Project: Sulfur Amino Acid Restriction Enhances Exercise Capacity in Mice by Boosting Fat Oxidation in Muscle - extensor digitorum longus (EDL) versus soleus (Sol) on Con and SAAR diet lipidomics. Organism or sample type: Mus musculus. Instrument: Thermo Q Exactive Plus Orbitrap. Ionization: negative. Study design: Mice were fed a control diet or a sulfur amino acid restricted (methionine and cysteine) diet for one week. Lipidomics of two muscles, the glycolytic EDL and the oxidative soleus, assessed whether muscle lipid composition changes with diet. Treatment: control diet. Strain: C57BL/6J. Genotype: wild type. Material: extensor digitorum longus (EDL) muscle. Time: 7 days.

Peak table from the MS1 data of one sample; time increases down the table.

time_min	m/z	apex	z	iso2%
16.87	826.634	5.2e5	1	-
16.87	537.489	4.5e5	1	-
16.87	893.666	2.7e5	1	-
16.87	592.567	2.0e5	-	-
16.87	847.812	1.8e5	1	-
16.87	808.623	1.6e5	-	-
16.90	873.723	1.3e6	1	-
16.90	848.676	1.0e6	1	-
16.90	611.527	6.6e5	1	-
16.90	954.721	3.4e5	1	-
16.92	928.701	7.9e5	1	-
16.92	680.055	2.3e5	-	-
16.92	961.736	2.3e5	1	-
16.92	601.518	1.7e5	-	-
16.92	741.569	1.5e5	-	-
16.94	780.581	4.3e5	1	-
16.94	699.560	4.1e5	1	-
16.94	666.605	4.1e5	-	-
16.94	729.615	2.4e5	-	-
16.94	876.843	2.2e5	1	-
16.94	734.593	2.1e5	-	-
16.94	702.536	1.7e5	-	-
16.94	932.775	1.5e5	-	-
16.97	521.530	6.6e5	1	-
16.97	631.508	4.4e5	1	34
16.97	509.494	1.7e5	-	-
16.97	939.850	1.4e5	-	-
16.99	806.597	1.0e6	1	18
16.99	749.588	5.6e5	1	-
16.99	860.674	3.5e5	1	36
16.99	958.791	3.4e5	1	36
16.99	449.436	3.2e5	1	-
16.99	930.888	3.2e5	1	-
16.99	972.806	2.9e5	1	-
16.99	986.824	1.9e5	1	-
16.99	912.769	1.9e5	-	-
16.99	732.635	1.8e5	-	-
16.99	874.634	1.6e5	-	-
16.99	717.569	1.4e5	-	-
17.01	549.561	1.2e6	1	11
17.01	529.462	1.1e6	1	-
17.01	637.542	6.5e5	1	-
17.01	884.720	6.3e5	1	-
17.01	916.701	4.3e5	-	-
17.01	902.855	4.0e5	1	-
17.01	786.629	3.7e5	-	-
17.01	706.037	3.0e5	-	-
17.01	747.479	2.6e5	-	-
17.01	580.568	2.0e5	-	-
17.01	944.773	1.9e5	1	-
17.01	577.556	1.8e5	1	-
17.04	664.625	3.4e5	1	-
17.04	707.254	2.3e5	-	-
17.04	782.690	1.8e5	-	-
17.04	735.398	1.8e5	-	-
17.04	640.634	1.5e5	-	-
17.06	789.770	5.9e5	1	-
17.06	850.633	2.0e5	1	-
17.08	804.449	9.9e5	1	15
17.08	723.982	3.6e5	-	-
17.08	657.524	2.8e5	1	-
17.08	987.750	1.9e5	1	-
17.08	687.558	1.4e5	-	-
17.11	914.730	7.2e5	1	17
17.11	752.677	5.3e5	1	-
17.11	690.642	5.1e5	1	-
17.11	559.452	3.7e5	1	-
17.11	829.801	3.7e5	1	-
17.11	639.631	3.2e5	-	-
17.13	917.707	7.4e5	1	-
17.13	573.468	7.2e5	1	-
17.13	731.584	6.2e5	1	-
17.13	890.685	3.6e5	-	-
17.13	901.740	3.1e5	1	-
17.13	854.709	2.3e5	-	-
17.13	519.432	1.7e5	-	-
17.13	298.943	1.5e5	-	-
17.15	726.663	1.3e6	1	9
17.15	711.558	1.3e6	1	14
17.15	683.639	4.3e5	1	-
17.15	702.619	2.2e5	-	-
17.15	814.634	2.2e5	1	-
17.18	575.578	3.1e5	1	-
17.18	784.624	2.5e5	1	-
17.18	729.713	2.0e5	1	-
17.20	653.470	2.7e5	1	-
17.22	707.585	7.8e5	1	-
17.22	770.363	6.0e5	1	41
17.22	904.701	2.5e5	1	-
17.22	738.663	2.2e5	-	-
17.22	967.720	1.4e5	1	-
17.22	990.628	1.4e5	-	-
17.25	797.382	1.5e6	1	12
17.25	634.614	1.5e6	1	-
17.25	759.759	1.4e6	1	15
17.25	825.641	3.1e5	-	-
17.25	822.757	2.3e5	1	-
17.25	713.669	1.5e5	-	-
17.25	890.858	1.4e5	-	-
17.25	894.370	1.4e5	-	-
17.27	679.637	4.1e5	1	-
17.27	859.849	1.5e5	1	-
17.29	943.725	9.6e5	1	-
17.29	720.652	7.8e5	1	13
17.29	681.678	2.5e5	-	-
17.29	898.736	2.5e5	1	-
17.29	963.749	2.2e5	1	-
17.29	669.568	1.5e5	-	-
17.32	906.672	5.8e5	1	48
17.32	597.583	2.9e5	1	-
17.32	615.550	2.6e5	1	32
17.32	796.704	2.4e5	-	-
17.32	591.572	2.3e5	-	-
17.32	713.573	2.2e5	1	-
17.34	933.687	2.8e5	1	-
17.34	745.744	2.1e5	1	-
17.34	678.642	1.9e5	-	-
17.34	956.733	1.9e5	1	-
17.36	589.593	1.6e5	-	-
17.36	585.438	1.5e5	-	-
17.39	809.610	6.3e5	1	-
17.39	827.620	3.5e5	-	-
17.39	887.642	3.4e5	1	-
17.39	893.708	3.0e5	1	-
17.39	697.564	2.4e5	-	-
17.39	989.766	2.1e5	1	-
17.39	758.971	2.0e5	1	-
17.39	773.775	1.6e5	-	-
17.39	303.233	1.5e5	-	-
17.39	863.595	1.5e5	-	-
17.41	766.693	2.1e5	1	-
17.43	787.658	5.5e5	1	-
17.43	770.689	4.1e5	1	-
17.43	773.670	2.2e5	-	-
17.45	724.666	1.5e6	-	-
17.45	716.603	1.3e6	-	-
17.45	783.699	1.9e5	-	-
17.45	945.695	1.7e5	1	-
17.45	757.647	1.5e5	-	-
17.48	969.740	1.0e6	1	-
17.48	724.989	5.6e5	-	-
17.48	565.521	3.4e5	1	-
17.48	738.664	1.9e5	-	-
17.48	533.447	1.7e5	-	-
17.50	919.724	1.4e6	1	-
17.50	751.692	1.5e5	-	-
17.52	577.593	1.1e6	1	11
17.52	639.557	3.8e5	1	-
17.52	708.052	3.0e5	-	-
17.52	758.959	2.7e5	-	-
17.52	960.805	2.7e5	1	-
17.52	895.680	2.2e5	1	54
17.52	904.873	1.5e5	-	-
17.55	692.657	1.3e6	1	10
17.55	831.817	4.8e5	1	-
17.55	808.612	4.4e5	-	-
17.55	707.668	4.4e5	-	-
17.55	725.670	3.9e5	-	-
17.55	974.822	2.5e5	1	-
17.55	735.398	2.1e5	1	-
17.55	946.792	1.9e5	1	-
17.55	811.621	1.8e5	-	-
17.55	932.906	1.6e5	-	-
17.55	894.815	1.5e5	1	-
17.55	988.838	1.4e5	-	-
17.57	757.611	5.4e5	-	-
17.57	790.613	3.3e5	1	-
17.57	778.615	2.8e5	-	-
17.57	709.269	1.9e5	-	-
17.57	696.634	1.8e5	-	-
17.57	736.988	1.5e5	-	-
17.59	741.616	1.1e6	-	-
17.59	771.662	9.4e5	-	-
17.59	734.670	3.5e5	-	-
17.59	737.495	3.2e5	2	-
17.59	760.307	2.3e5	1	-
17.62	822.641	6.5e5	1	-
17.62	563.577	4.7e5	1	-
17.62	871.849	2.1e5	1	-
17.62	934.845	1.4e5	-	-
17.64	605.588	1.5e5	-	-
17.64	710.603	1.4e5	-	-
17.66	832.480	7.6e5	1	13
17.66	921.695	5.9e5	1	57
17.66	477.468	5.2e5	1	-
17.69	780.709	4.5e5	1	-
17.69	784.705	3.2e5	1	-
17.69	645.561	1.5e5	-	-
17.71	754.694	9.2e5	1	-
17.71	724.487	6.8e5	-	-
17.71	965.760	6.6e5	-	-
17.71	725.493	6.3e5	2	-
17.71	723.480	3.9e5	-	-
17.71	712.486	2.1e5	1	-
17.71	730.648	2.0e5	-	-
17.71	337.206	1.7e5	-	-
17.71	736.490	1.6e5	-	-
17.71	845.833	1.5e5	1	-
17.71	771.759	1.5e5	-	-
17.73	591.609	7.4e5	1	12
17.73	997.764	6.4e5	-	-
17.73	995.790	2.9e5	-	-
17.73	738.503	2.9e5	1	-
17.73	752.676	2.5e5	1	-
17.73	266.151	2.4e5	-	-
17.73	229.145	2.2e5	-	-
17.73	757.673	1.7e5	-	-
17.73	991.813	1.6e5	-	-
17.73	711.479	1.5e5	2	-
17.76	747.479	2.9e5	2	-
17.76	967.764	1.7e5	-	-
17.76	640.590	1.6e5	-	-
17.76	654.608	1.4e5	-	-
17.78	947.711	9.1e5	1	60
17.78	801.807	8.6e5	1	18
17.78	974.726	4.6e5	1	-
17.78	864.804	4.0e5	1	-
17.78	680.659	4.0e5	-	-
17.78	929.745	1.9e5	1	-
17.78	837.785	1.9e5	1	-
17.78	617.625	1.8e5	1	-
17.78	993.788	1.7e5	-	-
17.80	726.561	3.0e5	1	-
17.80	725.642	1.8e5	-	-
17.80	698.627	1.7e5	-	-
17.83	798.395	4.6e5	1	37
17.83	922.401	1.8e5	1	-
17.87	958.746	3.1e5	-	-
17.87	959.753	3.0e5	1	-
17.87	897.696	2.6e5	1	51
17.90	921.740	1.2e6	1	-
17.90	831.607	9.3e5	1	33
17.90	795.593	7.6e5	1	14
17.90	772.666	5.2e5	-	-
17.90	809.609	2.9e5	1	-
17.90	955.762	2.9e5	1	-
17.90	855.651	2.0e5	-	-
17.90	794.726	1.8e5	-	-
17.90	640.633	1.6e5	-	-
17.92	827.620	3.1e5	1	-
17.92	787.790	1.5e5	1	-
17.92	815.822	1.4e5	-	-
17.92	939.850	1.4e5	-	-
17.94	798.720	5.3e5	1	-
17.94	657.597	2.7e5	1	-
17.94	774.675	2.4e5	1	-
17.94	811.734	1.5e5	-	-
17.97	768.709	6.5e5	1	-
17.97	758.959	2.4e5	1	-
17.97	491.484	1.5e5	-	-
17.99	923.711	8.8e5	1	52
17.99	639.630	3.5e5	-	-
17.99	905.744	1.4e5	1	-
18.01	779.596	5.2e5	1	-
18.01	873.864	3.5e5	1	-
18.01	766.694	1.5e5	-	-
18.04	694.673	1.3e6	1	-
18.04	683.596	2.4e5	-	-
18.06	792.630	2.2e5	1	-
18.06	681.642	1.4e5	-	-
18.08	619.641	1.0e6	1	12
18.08	736.682	9.1e5	1	-
18.08	976.742	5.1e5	1	-
18.08	913.896	2.1e5	1	-
18.08	758.942	1.7e5	-	-
18.11	949.726	1.1e6	1	63
18.11	931.760	2.6e5	1	-
18.13	923.752	2.4e5	1	-
18.13	711.616	1.8e5	-	-
18.13	611.434	1.4e5	-	-
18.15	808.741	2.8e5	1	-
18.18	605.624	3.6e5	-	-
18.18	812.736	2.1e5	-	-
18.18	907.760	1.4e5	-	-
18.20	782.724	9.4e5	1	14
18.20	860.513	4.5e5	1	-
18.20	957.777	2.9e5	1	-
18.20	981.858	2.7e5	1	-
18.20	785.700	2.0e5	-	-
18.20	713.495	1.5e5	-	-
18.22	738.698	6.7e5	-	-
18.22	998.768	3.9e5	1	-
18.22	758.682	2.5e5	-	-
18.22	780.709	2.1e5	-	-
18.22	739.004	1.8e5	2	-
18.22	712.486	1.7e5	-	-
18.22	788.691	1.5e5	-	-
18.22	727.004	1.4e5	-	-
18.25	843.854	5.9e5	1	-
18.25	724.989	5.1e5	2	-
18.25	950.774	4.3e5	1	-
18.25	748.487	4.2e5	2	-
18.25	505.499	4.0e5	1	-
18.25	906.851	3.8e5	1	-
18.25	723.982	3.4e5	-	-
18.25	953.745	2.5e5	-	-
18.25	933.774	2.0e5	1	-
18.25	933.732	1.8e5	1	-
18.25	606.628	1.8e5	-	-
18.25	927.728	1.7e5	-	-
18.27	697.534	8.1e5	1	12
18.27	966.763	3.8e5	-	-
18.27	981.771	2.0e5	1	-
18.27	819.650	1.9e5	1	-
18.27	879.832	1.9e5	1	-
18.27	926.731	1.8e5	-	-
18.27	696.656	1.5e5	-	-
18.27	323.190	1.5e5	-	-
18.27	669.633	1.5e5	-	-
18.29	737.996	1.9e5	-	-
18.29	655.616	1.5e5	-	-
18.29	959.790	1.4e5	-	-
18.32	724.487	5.9e5	-	-
18.32	625.449	5.5e5	1	-
18.32	723.480	4.2e5	-	-
18.32	279.164	3.2e5	-	-
18.32	841.627	3.0e5	-	-
18.32	747.981	2.6e5	-	-
18.32	996.791	2.0e5	-	-
18.32	750.700	1.7e5	-	-
18.32	659.671	1.5e5	-	-
18.32	693.553	1.5e5	-	-
18.32	954.747	1.4e5	-	-
18.34	823.624	5.4e5	-	-
18.34	826.425	5.0e5	1	44
18.34	976.789	4.2e5	1	-
18.34	952.746	2.9e5	-	-
18.34	634.659	2.8e5	-	-
18.34	682.638	2.1e5	1	-
18.34	978.755	1.6e5	1	-
18.36	950.434	2.0e5	-	-
18.36	793.614	1.6e5	-	-
18.39	760.309	1.4e5	-	-
18.41	915.911	3.2e5	1	-
18.41	826.751	1.8e5	-	-
18.43	681.678	3.3e5	1	-
18.46	796.740	5.0e5	1	-
18.46	752.716	2.6e5	1	-
18.53	633.656	5.5e5	-	-
18.53	590.286	2.5e5	-	-
18.53	667.662	2.3e5	-	-
18.55	764.713	2.6e5	1	-
18.57	860.772	1.6e5	1	-
18.60	661.687	6.8e5	-	-
18.60	880.799	1.5e5	-	-
18.60	934.786	1.5e5	-	-
18.60	935.790	1.4e5	-	-
18.62	809.645	2.6e5	1	-
18.64	639.465	1.2e6	1	10
18.64	863.693	3.0e5	1	-
18.64	829.591	2.5e5	1	-
18.64	899.669	2.0e5	-	-
18.67	810.756	6.7e5	1	20
18.67	885.901	4.6e5	1	-
18.67	888.543	3.1e5	1	-
18.67	786.713	1.7e5	-	-
18.67	836.773	1.4e5	1	-
18.69	766.730	6.2e5	1	-
18.69	647.672	3.7e5	1	-
18.69	948.899	1.5e5	1	-
18.74	778.731	1.5e5	-	-
18.74	737.704	1.4e5	-	-
18.76	507.515	1.1e6	1	8
18.76	725.565	9.2e5	1	15
18.76	675.703	4.8e5	1	-
18.76	533.530	1.6e5	-	-
18.78	662.690	4.0e5	1	-
18.78	957.959	2.4e5	1	-
18.80	881.475	1.3e6	1	15
18.80	854.456	4.0e5	1	50
18.80	697.665	1.8e5	-	-
18.83	978.465	1.4e5	-	-
18.85	839.619	1.4e6	1	-
18.85	723.723	3.2e5	1	-
18.85	739.519	2.2e5	-	-
18.87	862.787	8.8e5	1	22
18.87	778.594	5.2e5	-	-
18.87	490.302	3.0e5	-	-
18.87	824.772	2.9e5	1	-
18.87	753.579	2.5e5	1	-
18.87	780.746	2.3e5	1	-
18.87	464.287	1.6e5	-	-
18.87	838.745	1.4e5	-	-
18.87	967.763	1.4e5	-	-
18.90	653.480	1.1e6	1	-
18.90	523.537	1.4e5	-	-
18.92	718.575	7.2e5	-	-
18.92	729.677	2.6e5	1	-
18.92	686.570	2.0e5	-	-
18.92	731.611	1.6e5	-	-
18.92	557.508	1.4e5	-	-
18.94	824.627	3.3e5	-	-
18.94	792.745	2.3e5	-	-
18.94	790.632	2.3e5	1	-
18.94	709.709	2.3e5	1	-
18.94	769.351	1.7e5	-	-
18.94	888.803	1.6e5	1	-
18.94	711.679	1.6e5	1	-
18.94	761.926	1.4e5	-	-
18.99	468.282	3.6e5	-	-
